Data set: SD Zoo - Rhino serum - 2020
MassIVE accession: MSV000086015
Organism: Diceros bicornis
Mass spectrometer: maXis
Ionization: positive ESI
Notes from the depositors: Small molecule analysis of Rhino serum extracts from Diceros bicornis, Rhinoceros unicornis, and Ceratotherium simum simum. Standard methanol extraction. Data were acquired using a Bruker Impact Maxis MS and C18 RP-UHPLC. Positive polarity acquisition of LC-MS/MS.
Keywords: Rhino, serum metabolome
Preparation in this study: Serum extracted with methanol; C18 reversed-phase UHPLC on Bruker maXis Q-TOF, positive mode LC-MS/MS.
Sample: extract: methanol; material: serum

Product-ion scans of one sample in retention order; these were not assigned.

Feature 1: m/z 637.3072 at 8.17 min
109.104 <5>
147.116 <6>
193.085 <4>
197.081 <6>
251.131 <5>
252.126 <4>
279.161 <5>
295.156 <6>
337.025 <29>
393.086 <39>
394.093 <7>
433.373 <4>
469.119 <10>
525.182 <47>
526.181 <9>
552.275 <9>
553.272 <5>
554.283 <4>
579.253 <4>
581.158 <6>
581.241 <100>
582.247 <29>
634.466 <11>
635.439 <14>
635.478 <10>
637.310 <38>

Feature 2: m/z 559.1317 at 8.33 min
123.043 <11>
139.076 <5>
159.115 <5>
179.107 <5>
181.084 <7>
193.084 <6>
211.090 <5>
223.064 <6>
239.091 <5>
251.132 <7>
295.153 <13>
301.214 <7>
309.167 <7>
357.063 <7>
501.381 <6>
503.304 <5>
539.242 <6>
540.237 <6>
557.250 <9>
557.320 <7>
557.414 <10>
559.131 <100>

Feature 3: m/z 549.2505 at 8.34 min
123.043 <2>
209.083 <1>
211.095 <1>
237.113 <1>
307.151 <1>
391.213 <1>
422.248 <1>
462.243 <1>
463.246 <1>
474.207 <1>
476.219 <1>
477.228 <2>
477.273 <3>
478.248 <2>
489.230 <7>
490.232 <3>
493.257 <2>
494.230 <1>
495.248 <1>
503.249 <5>
504.246 <3>
505.266 <3>
521.254 <5>
522.259 <2>
523.269 <2>
524.254 <1>
547.336 <1>
549.250 <100>

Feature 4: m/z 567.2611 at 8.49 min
111.079 <3>
123.043 <10>
137.058 <5>
181.084 <7>
193.123 <3>
195.098 <5>
197.082 <3>
209.078 <4>
237.111 <4>
251.126 <4>
282.277 <4>
309.133 <3>
310.312 <3>
323.147 <3>
341.308 <4>
454.231 <4>
479.279 <3>
494.247 <3>
495.279 <5>
505.262 <28>
506.271 <7>
507.253 <4>
523.269 <11>
524.281 <9>
539.261 <11>
565.248 <17>
565.362 <3>
567.261 <100>

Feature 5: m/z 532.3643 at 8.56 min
109.103 <4>
120.045 <5>
121.029 <100>
122.032 <6>
123.042 <4>
137.059 <5>
138.056 <9>
188.072 <8>
195.099 <5>
265.250 <4>
292.263 <12>
293.259 <6>
384.289 <12>
412.285 <27>
413.287 <7>
430.296 <18>
431.298 <6>
448.308 <36>
449.308 <11>
532.362 <57>

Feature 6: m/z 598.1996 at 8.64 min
123.042 <6>
137.057 <5>
181.084 <4>
223.093 <5>
237.114 <7>
251.127 <3>
293.134 <4>
295.152 <4>
468.136 <3>
469.139 <5>
496.172 <13>
497.172 <4>
498.166 <7>
499.181 <3>
500.185 <3>
524.174 <3>
552.194 <6>
553.200 <4>
554.198 <3>
555.182 <3>
569.164 <11>
570.202 <19>
571.158 <4>
571.206 <6>
572.205 <9>
595.417 <3>
596.183 <11>
598.199 <100>

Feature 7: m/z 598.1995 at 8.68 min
123.041 <3>
179.105 <3>
195.097 <4>
197.077 <5>
209.087 <4>
237.114 <6>
293.132 <4>
295.151 <5>
323.140 <3>
465.245 <3>
469.145 <4>
496.164 <8>
497.162 <3>
498.167 <5>
499.186 <4>
552.203 <6>
553.195 <6>
554.195 <4>
569.164 <11>
570.160 <6>
570.204 <20>
571.207 <7>
572.202 <10>
583.180 <4>
595.323 <3>
595.427 <4>
596.190 <11>
598.201 <100>

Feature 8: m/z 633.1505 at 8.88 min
123.041 <6>
123.081 <3>
179.069 <5>
181.084 <4>
193.087 <4>
207.101 <3>
209.076 <5>
221.115 <4>
223.065 <4>
227.040 <3>
237.111 <6>
253.105 <4>
253.139 <4>
271.131 <3>
311.150 <9>
329.162 <4>
329.243 <6>
343.178 <4>
355.068 <6>
357.064 <6>
372.103 <4>
630.385 <3>
630.503 <6>
631.339 <5>
631.391 <4>
631.444 <5>
631.488 <9>
633.148 <100>

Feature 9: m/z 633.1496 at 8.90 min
123.038 <5>
137.059 <4>
179.073 <5>
181.084 <8>
195.102 <5>
197.081 <4>
211.094 <6>
225.040 <5>
237.106 <5>
251.126 <7>
253.136 <4>
265.107 <4>
268.993 <4>
285.011 <6>
293.144 <4>
295.156 <9>
307.194 <4>
313.161 <4>
329.150 <6>
351.182 <4>
356.072 <7>
357.068 <7>
361.028 <4>
385.192 <6>
630.471 <9>
631.336 <7>
631.449 <5>
633.150 <100>

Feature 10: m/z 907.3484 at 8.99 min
165.051 <1>
191.104 <1>
195.097 <1>
207.096 <1>
223.094 <2>
235.130 <2>
515.201 <2>
887.377 <2>
907.349 <100>

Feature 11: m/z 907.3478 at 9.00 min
137.056 <1>
209.077 <1>
237.110 <1>
369.178 <1>
385.185 <1>
413.215 <1>
477.158 <1>
587.536 <1>
637.402 <1>
886.382 <1>
905.684 <1>
907.350 <100>

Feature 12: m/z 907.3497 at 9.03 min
137.057 <1>
181.086 <1>
197.086 <1>
209.081 <1>
237.111 <1>
267.124 <1>
307.154 <1>
385.177 <1>
457.238 <1>
515.200 <1>
587.555 <1>
886.371 <1>
907.348 <100>

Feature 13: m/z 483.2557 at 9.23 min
121.063 <19>
123.045 <62>
123.082 <28>
137.059 <35>
163.072 <23>
177.090 <42>
178.093 <25>
179.067 <38>
179.106 <17>
181.084 <36>
191.069 <19>
195.100 <41>
209.080 <33>
219.067 <20>
221.113 <24>
223.094 <17>
235.131 <27>
237.109 <100>
251.087 <31>
251.126 <28>
255.116 <24>
295.149 <51>
311.153 <19>
351.180 <26>
393.225 <17>
421.224 <20>
481.259 <44>
483.258 <20>

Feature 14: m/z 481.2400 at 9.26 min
123.043 <86>
123.084 <32>
137.057 <31>
139.075 <45>
151.075 <30>
163.073 <30>
165.089 <33>
179.070 <54>
181.084 <71>
184.889 <43>
193.087 <55>
195.101 <56>
219.137 <26>
223.098 <28>
235.132 <50>
237.111 <100>
251.085 <32>
255.128 <28>
267.115 <33>
293.133 <33>
295.152 <52>
307.151 <26>
349.161 <28>
351.177 <32>
421.217 <30>
479.221 <27>
479.253 <34>
479.337 <27>

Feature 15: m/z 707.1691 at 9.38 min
123.042 <5>
137.056 <3>
179.105 <3>
181.082 <3>
195.102 <3>
209.080 <4>
223.062 <5>
223.093 <2>
225.058 <2>
237.110 <4>
286.012 <2>
299.064 <3>
300.063 <2>
329.162 <3>
341.158 <3>
349.198 <2>
351.171 <3>
355.064 <2>
356.068 <5>
357.067 <8>
359.030 <4>
361.023 <2>
381.186 <2>
431.085 <2>
705.335 <2>
705.501 <3>
705.538 <3>
707.169 <100>

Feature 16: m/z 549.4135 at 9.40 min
109.103 <4>
123.042 <10>
137.056 <7>
153.053 <9>
195.100 <7>
197.079 <4>
199.111 <4>
209.076 <6>
210.185 <8>
223.096 <5>
237.116 <11>
249.104 <5>
251.123 <5>
253.140 <30>
254.148 <4>
255.121 <4>
263.124 <5>
267.118 <5>
267.157 <39>
268.162 <9>
295.148 <5>
319.155 <4>
323.143 <4>
351.176 <6>
363.176 <4>
547.350 <8>
547.461 <4>
549.413 <100>

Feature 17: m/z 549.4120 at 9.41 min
139.074 <5>
147.003 <4>
151.075 <6>
179.066 <4>
181.085 <8>
193.087 <8>
195.100 <5>
197.080 <10>
209.079 <7>
210.186 <10>
223.095 <7>
227.208 <7>
237.115 <5>
253.142 <17>
254.148 <9>
267.159 <45>
268.162 <6>
282.280 <4>
283.120 <4>
293.179 <5>
301.115 <4>
337.242 <4>
347.219 <4>
393.189 <4>
547.292 <5>
547.349 <7>
547.419 <6>
549.415 <100>

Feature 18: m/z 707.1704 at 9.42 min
123.045 <12>
137.058 <15>
181.085 <7>
209.084 <7>
223.065 <6>
223.093 <6>
237.116 <7>
255.123 <8>
269.140 <8>
271.125 <9>
293.137 <7>
311.145 <9>
323.144 <6>
325.169 <9>
341.159 <9>
357.074 <7>
361.027 <6>
365.154 <6>
365.192 <6>
369.189 <6>
385.185 <10>
398.202 <7>
419.215 <6>
447.122 <6>
705.358 <7>
705.460 <10>
705.529 <8>
707.163 <100>

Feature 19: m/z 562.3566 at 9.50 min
121.029 <79>
123.042 <20>
137.059 <9>
151.078 <6>
184.890 <7>
188.070 <9>
197.077 <12>
202.085 <8>
209.081 <10>
255.117 <10>
279.192 <6>
281.301 <12>
282.280 <97>
283.284 <16>
299.305 <20>
309.328 <10>
310.311 <100>
311.310 <8>
323.238 <11>
327.339 <27>
384.288 <8>
412.285 <46>
413.287 <12>
460.293 <6>
514.354 <10>
559.383 <9>
559.518 <12>
562.355 <16>

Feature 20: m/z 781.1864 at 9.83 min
123.043 <8>
181.082 <3>
237.112 <4>
255.122 <4>
282.048 <3>
285.011 <3>
293.133 <3>
295.154 <4>
299.068 <4>
300.064 <4>
307.151 <4>
321.137 <3>
327.141 <4>
329.155 <3>
341.160 <3>
355.067 <8>
356.073 <5>
357.070 <7>
358.064 <3>
361.029 <3>
371.100 <4>
372.105 <4>
381.192 <4>
425.219 <3>
617.529 <3>
639.514 <3>
779.581 <3>
781.188 <100>

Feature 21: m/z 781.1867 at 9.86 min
123.041 <12>
137.058 <7>
181.086 <11>
197.079 <7>
209.076 <7>
223.097 <6>
235.135 <5>
237.109 <8>
255.119 <6>
295.155 <8>
300.065 <5>
311.143 <10>
323.144 <8>
329.164 <8>
337.162 <4>
355.068 <6>
357.072 <8>
367.213 <5>
369.190 <6>
373.098 <4>
381.188 <5>
385.181 <6>
425.219 <5>
437.187 <4>
437.220 <6>
778.518 <5>
779.522 <7>
781.187 <100>

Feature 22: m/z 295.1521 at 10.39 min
90.977 <6>
123.043 <17>
137.057 <8>
165.087 <5>
179.068 <99>
180.070 <7>
195.100 <12>
207.101 <4>
219.104 <5>
221.117 <6>
223.091 <6>
235.095 <31>
235.131 <5>
236.100 <4>
237.109 <100>
238.111 <5>
293.134 <14>
293.169 <9>
295.151 <15>

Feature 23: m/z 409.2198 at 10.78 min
123.043 <23>
177.089 <14>
179.067 <36>
179.104 <18>
181.083 <14>
193.086 <10>
195.098 <15>
209.081 <17>
221.116 <13>
223.094 <26>
235.130 <22>
237.110 <100>
251.127 <19>
267.122 <10>
277.139 <18>
279.159 <11>
291.156 <20>
295.153 <19>
335.182 <18>
347.182 <12>
349.161 <27>
349.195 <14>
350.203 <10>
351.177 <42>
407.172 <12>
407.206 <24>
407.242 <19>
409.219 <58>

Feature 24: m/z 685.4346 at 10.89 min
123.041 <5>
137.057 <4>
165.053 <3>
177.088 <2>
181.086 <3>
193.084 <2>
209.077 <4>
211.093 <2>
216.923 <2>
226.952 <2>
235.127 <2>
237.112 <5>
251.123 <3>
283.115 <2>
295.148 <4>
311.146 <5>
323.146 <2>
325.164 <3>
329.160 <3>
341.161 <2>
369.183 <3>
381.217 <2>
383.206 <2>
385.184 <4>
397.186 <3>
683.355 <2>
683.449 <2>
685.435 <100>

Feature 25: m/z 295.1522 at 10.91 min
90.978 <11>
123.042 <18>
125.020 <5>
137.057 <8>
179.068 <96>
180.071 <7>
195.100 <19>
235.091 <13>
235.128 <8>
237.109 <100>
238.116 <10>
293.135 <8>
295.154 <19>

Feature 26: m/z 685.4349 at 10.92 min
123.042 <3>
132.988 <2>
137.058 <2>
179.069 <1>
181.083 <1>
193.085 <1>
195.101 <1>
197.079 <2>
205.044 <1>
209.079 <2>
211.093 <1>
221.115 <1>
223.095 <1>
237.112 <4>
253.106 <1>
255.118 <1>
265.106 <1>
295.152 <1>
311.147 <2>
323.146 <2>
325.160 <1>
329.154 <2>
369.188 <2>
381.188 <1>
385.180 <2>
397.177 <1>
683.599 <1>
685.435 <100>

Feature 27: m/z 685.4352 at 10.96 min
123.042 <2>
137.059 <1>
177.090 <1>
181.083 <1>
193.083 <1>
195.101 <1>
197.079 <1>
209.078 <1>
216.922 <1>
221.114 <1>
237.111 <1>
267.122 <1>
269.132 <1>
283.115 <1>
293.135 <1>
295.157 <1>
323.148 <1>
325.164 <1>
329.160 <1>
369.187 <1>
381.185 <1>
397.179 <1>
683.356 <1>
685.435 <100>

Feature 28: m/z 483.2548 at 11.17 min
121.061 <15>
123.041 <54>
137.059 <28>
177.090 <28>
179.069 <26>
181.083 <36>
193.084 <20>
195.099 <34>
209.081 <15>
209.114 <21>
221.112 <19>
223.094 <20>
235.132 <38>
237.111 <100>
251.125 <33>
253.105 <20>
253.143 <14>
255.122 <16>
267.125 <15>
279.157 <15>
295.152 <50>
309.172 <24>
351.179 <14>
353.197 <15>
423.235 <19>
481.248 <31>
481.274 <41>
483.250 <40>

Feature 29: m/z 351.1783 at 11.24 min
90.978 <6>
123.044 <6>
163.075 <7>
165.051 <8>
179.069 <12>
179.109 <7>
181.084 <17>
193.083 <22>
203.105 <11>
209.078 <14>
219.093 <6>
221.114 <10>
223.096 <7>
233.114 <11>
235.094 <79>
235.131 <8>
236.098 <10>
237.110 <37>
251.126 <7>
275.120 <6>
291.121 <11>
291.155 <11>
293.135 <100>
294.140 <17>
295.149 <7>
349.127 <8>
349.188 <20>
351.177 <67>

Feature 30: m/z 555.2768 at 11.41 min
123.043 <68>
137.057 <29>
158.965 <18>
179.066 <22>
179.103 <20>
181.085 <55>
193.084 <24>
195.100 <42>
197.078 <17>
209.081 <34>
223.094 <33>
235.133 <34>
237.111 <100>
239.127 <17>
251.128 <39>
253.104 <18>
253.142 <24>
255.122 <25>
267.120 <21>
293.140 <21>
293.173 <19>
295.153 <40>
309.134 <21>
309.167 <25>
311.144 <22>
351.179 <23>
552.632 <27>
553.292 <33>

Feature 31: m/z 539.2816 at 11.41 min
123.043 <16>
179.067 <6>
181.084 <12>
193.083 <8>
195.099 <11>
209.079 <6>
221.117 <7>
223.094 <12>
235.131 <12>
237.111 <31>
239.092 <7>
251.128 <9>
253.142 <7>
267.122 <9>
279.123 <6>
281.136 <7>
281.296 <15>
282.280 <100>
283.286 <17>
293.136 <8>
295.154 <23>
299.306 <15>
307.157 <6>
311.146 <6>
351.179 <11>
411.235 <7>
537.268 <16>
539.287 <8>

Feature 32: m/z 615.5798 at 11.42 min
123.042 <8>
132.986 <5>
137.056 <8>
158.965 <5>
181.086 <9>
193.082 <7>
195.101 <9>
197.079 <12>
209.081 <5>
211.093 <3>
223.097 <5>
226.952 <5>
237.110 <18>
251.125 <5>
253.102 <3>
255.117 <5>
295.153 <8>
309.166 <4>
311.150 <8>
312.149 <3>
313.160 <5>
323.142 <3>
325.169 <5>
329.158 <9>
351.175 <5>
353.190 <4>
613.334 <5>
615.579 <100>

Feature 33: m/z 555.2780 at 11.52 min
90.979 <27>
123.041 <100>
137.058 <48>
158.964 <33>
177.090 <33>
179.068 <54>
181.083 <60>
195.098 <56>
197.077 <45>
209.079 <45>
216.925 <22>
223.096 <28>
226.953 <31>
235.132 <43>
237.111 <87>
251.127 <42>
267.121 <35>
269.135 <26>
293.136 <30>
295.151 <53>
297.132 <26>
309.167 <38>
311.148 <45>
351.177 <24>
353.195 <23>
552.639 <45>
553.289 <33>
555.277 <33>

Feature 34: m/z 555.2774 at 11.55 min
90.977 <29>
123.042 <100>
137.056 <34>
177.088 <28>
179.069 <29>
181.085 <78>
193.085 <42>
195.100 <55>
197.081 <51>
209.080 <36>
223.093 <23>
226.950 <23>
235.133 <25>
237.110 <72>
251.127 <43>
255.120 <26>
267.119 <26>
277.140 <18>
293.137 <25>
295.151 <47>
307.149 <24>
309.130 <28>
311.146 <26>
323.145 <26>
349.203 <20>
425.215 <18>
552.634 <30>
553.280 <29>

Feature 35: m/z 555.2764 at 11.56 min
121.065 <25>
123.042 <100>
137.059 <25>
158.966 <27>
165.051 <27>
177.088 <29>
179.107 <25>
181.085 <68>
193.086 <55>
195.100 <65>
197.077 <29>
209.079 <31>
221.116 <23>
223.095 <24>
226.952 <28>
235.131 <34>
237.110 <95>
239.086 <23>
251.128 <41>
253.103 <35>
255.120 <40>
267.121 <38>
295.154 <84>
309.169 <44>
311.147 <36>
351.177 <30>
552.632 <34>
553.290 <53>

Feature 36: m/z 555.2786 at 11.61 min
123.043 <100>
137.058 <39>
158.965 <35>
177.087 <28>
179.070 <40>
179.104 <28>
181.085 <67>
193.084 <26>
195.099 <36>
197.079 <57>
209.079 <34>
223.098 <49>
226.952 <34>
235.128 <24>
237.112 <62>
251.128 <30>
253.143 <29>
267.121 <25>
293.139 <23>
295.153 <58>
309.129 <36>
309.171 <49>
311.148 <34>
351.180 <33>
369.192 <28>
552.635 <31>
553.258 <24>
553.297 <33>

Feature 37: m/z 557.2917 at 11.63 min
90.978 <32>
123.044 <100>
137.057 <37>
158.965 <67>
159.039 <31>
163.072 <43>
177.088 <35>
179.069 <65>
181.084 <84>
193.084 <47>
195.100 <99>
197.080 <46>
209.077 <50>
223.095 <61>
226.952 <41>
235.129 <39>
237.107 <97>
251.126 <61>
253.139 <43>
255.119 <35>
293.134 <31>
295.152 <74>
309.167 <35>
311.146 <79>
351.179 <35>
423.194 <31>
555.311 <56>
557.299 <56>

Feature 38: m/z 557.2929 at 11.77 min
123.042 <100>
137.058 <31>
181.086 <55>
183.064 <15>
193.084 <19>
195.100 <39>
196.104 <17>
197.079 <33>
207.096 <15>
209.079 <23>
221.116 <23>
223.094 <17>
226.951 <21>
235.130 <19>
237.109 <80>
251.127 <29>
253.139 <15>
255.119 <20>
293.137 <17>
295.152 <44>
309.169 <28>
311.146 <24>
353.193 <22>
367.210 <16>
369.187 <17>
555.283 <23>
555.315 <29>
557.295 <30>

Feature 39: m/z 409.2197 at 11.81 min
123.042 <42>
137.057 <16>
163.073 <15>
177.089 <29>
179.068 <77>
179.106 <28>
181.085 <26>
183.064 <15>
195.101 <28>
205.042 <19>
209.078 <23>
221.115 <15>
223.094 <47>
235.095 <15>
235.130 <14>
237.110 <100>
238.115 <19>
251.123 <18>
277.140 <15>
293.138 <27>
295.149 <20>
341.159 <15>
349.165 <17>
349.198 <20>
351.178 <44>
407.202 <24>
407.235 <23>
409.218 <62>

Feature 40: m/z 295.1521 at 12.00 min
90.977 <20>
123.043 <17>
158.963 <6>
179.068 <100>
179.103 <5>
180.070 <6>
181.082 <8>
186.222 <4>
195.098 <20>
221.110 <7>
226.952 <8>
235.094 <21>
235.134 <12>
237.109 <99>
238.111 <13>
293.135 <7>
295.151 <21>
